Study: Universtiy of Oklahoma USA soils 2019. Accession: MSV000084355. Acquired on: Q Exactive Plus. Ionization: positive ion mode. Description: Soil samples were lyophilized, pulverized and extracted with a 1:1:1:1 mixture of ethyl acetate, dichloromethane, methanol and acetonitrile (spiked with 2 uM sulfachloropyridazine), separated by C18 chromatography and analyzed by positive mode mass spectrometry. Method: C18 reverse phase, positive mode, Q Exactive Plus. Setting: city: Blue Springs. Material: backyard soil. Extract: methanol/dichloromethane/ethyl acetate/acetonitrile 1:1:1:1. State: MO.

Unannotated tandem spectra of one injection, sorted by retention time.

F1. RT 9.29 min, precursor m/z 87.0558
```text
87.0556 : 21%
70.0657 : 100%
60.0451 : 6%
59.0611 : 13%
53.0393 : 2%
```

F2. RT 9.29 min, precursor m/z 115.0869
```text
115.0872 : 19%
108.0685 : 5%
107.0609 : 6%
98.0607 : 6%
97.0764 : 16%
82.0533 : 9%
74.0609 : 5%
73.0765 : 100%
72.0815 : 20%
70.0658 : 23%
69.0706 : 18%
59.0611 : 6%
59.0372 : 56%
56.0502 : 38%
```

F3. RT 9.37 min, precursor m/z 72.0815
```text
72.0814 : 100%
69.9072 : 1%
57.0580 : 9%
56.0502 : 1%
55.0550 : 34%
55.0186 : 3%
54.0345 : 1%
53.0394 : 1%
```

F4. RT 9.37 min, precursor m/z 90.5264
```text
72.0814 : 100%
72.0449 : 7%
72.0296 : 5%
70.9853 : 5%
```

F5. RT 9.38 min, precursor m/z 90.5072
```text
72.0814 : 100%
67.9454 : 5%
59.0372 : 7%
```

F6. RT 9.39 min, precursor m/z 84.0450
```text
84.0449 : 90%
67.0550 : 1%
67.0298 : 1%
57.0536 : 100%
56.0502 : 60%
```

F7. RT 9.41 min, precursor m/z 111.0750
```text
111.0749 : 19%
106.0152 : 3%
100.0149 : 5%
97.0099 : 54%
94.0656 : 2%
88.0047 : 100%
83.0608 : 3%
78.9992 : 6%
70.0657 : 29%
70.0405 : 2%
70.0291 : 4%
69.0453 : 3%
68.0501 : 3%
57.9355 : 2%
```

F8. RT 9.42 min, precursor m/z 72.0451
```text
72.0450 : 58%
57.0580 : 33%
56.0502 : 4%
55.0550 : 100%
55.0187 : 8%
54.0345 : 3%
53.0394 : 3%
```

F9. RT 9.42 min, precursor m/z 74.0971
```text
74.0970 : 100%
57.0706 : 3%
57.0343 : 1%
56.0502 : 21%
```

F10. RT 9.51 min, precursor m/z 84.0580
```text
84.0563 : 57%
67.0549 : 1%
67.0297 : 1%
57.0536 : 100%
56.0502 : 65%
```

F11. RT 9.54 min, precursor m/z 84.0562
```text
84.0562 : 59%
67.0549 : 1%
57.0536 : 100%
56.0502 : 54%
```

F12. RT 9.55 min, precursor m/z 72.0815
```text
72.0814 : 100%
57.0580 : 12%
56.0503 : 2%
55.0550 : 30%
55.0186 : 3%
54.0346 : 2%
53.0394 : 1%
```
